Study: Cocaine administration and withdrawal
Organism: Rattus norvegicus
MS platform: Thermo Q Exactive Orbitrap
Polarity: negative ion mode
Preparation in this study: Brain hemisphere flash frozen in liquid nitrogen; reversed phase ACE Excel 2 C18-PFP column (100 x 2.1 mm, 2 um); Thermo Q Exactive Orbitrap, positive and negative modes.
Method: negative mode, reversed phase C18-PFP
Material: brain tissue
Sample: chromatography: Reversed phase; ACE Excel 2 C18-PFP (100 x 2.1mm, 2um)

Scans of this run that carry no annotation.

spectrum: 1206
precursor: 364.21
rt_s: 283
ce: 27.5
peaks:
  246.13: 947
  247.13: 86
  264.17: 38
  290.13: 111
  318.98: 71
  320.19: 999
  321.20: 94

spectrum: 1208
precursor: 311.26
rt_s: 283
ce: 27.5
peaks:
  194.07: 35
  249.22: 999
  250.35: 149
  267.27: 47
  268.16: 58
  292.50: 70
  293.20: 539
  294.20: 100

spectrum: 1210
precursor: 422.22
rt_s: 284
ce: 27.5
peaks:
  123.93: 363
  202.90: 183
  231.45: 60
  232.15: 228
  256.00: 432
  257.07: 67
  314.13: 38
  316.09: 999
  317.16: 165
  364.19: 46
  377.12: 61
  378.01: 67
  379.13: 47
  380.89: 44
  392.25: 49
  402.87: 57
  405.30: 88
  406.25: 71

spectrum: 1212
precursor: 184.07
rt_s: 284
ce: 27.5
peaks:
  69.03: 130
  88.99: 645
  93.07: 97
  96.88: 81
  101.11: 71
  108.99: 121
  124.05: 44
  124.96: 69
  137.08: 41
  138.37: 165
  139.13: 999
  140.11: 108
  150.79: 58
  155.14: 183
  165.01: 410
  166.99: 96
  167.76: 36
  184.03: 46

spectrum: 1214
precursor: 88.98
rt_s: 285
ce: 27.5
peaks:
  88.08: 38
  89.05: 999

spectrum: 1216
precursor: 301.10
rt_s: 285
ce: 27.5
peaks:
  227.16: 999
  283.10: 23

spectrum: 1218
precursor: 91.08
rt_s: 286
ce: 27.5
peaks:
  58.97: 37
  70.99: 69
  88.95: 39
  90.95: 999

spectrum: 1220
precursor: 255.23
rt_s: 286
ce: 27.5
peaks:
  83.22: 105
  110.86: 276
  171.18: 101
  178.73: 92
  183.30: 127
  184.94: 167
  196.74: 132
  198.06: 167
  210.96: 384
  212.07: 118
  213.06: 114
  223.05: 187
  225.08: 189
  227.18: 152
  236.24: 215
  237.26: 999
  240.96: 118
  255.19: 254

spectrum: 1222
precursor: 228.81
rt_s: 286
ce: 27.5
peaks:
  137.93: 27
  153.01: 30
  167.12: 60
  182.94: 29
  184.25: 67
  184.89: 434
  188.86: 999
  189.85: 41
  201.26: 27
  210.17: 65
  211.01: 86
  214.35: 21

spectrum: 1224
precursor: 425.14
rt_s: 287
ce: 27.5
peaks:
  381.07: 999
  382.18: 277

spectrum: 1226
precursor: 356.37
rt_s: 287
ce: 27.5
peaks:
  162.08: 999
  263.25: 55
  296.14: 34
  297.24: 22
  313.16: 27
  337.25: 49
  339.30: 32

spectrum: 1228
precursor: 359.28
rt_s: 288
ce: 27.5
peaks:
  191.18: 20
  203.17: 61
  217.18: 37
  271.34: 113
  281.16: 67
  297.24: 999
  298.29: 231
  315.23: 738
  316.19: 170
  323.19: 53
  341.19: 501
  342.26: 103
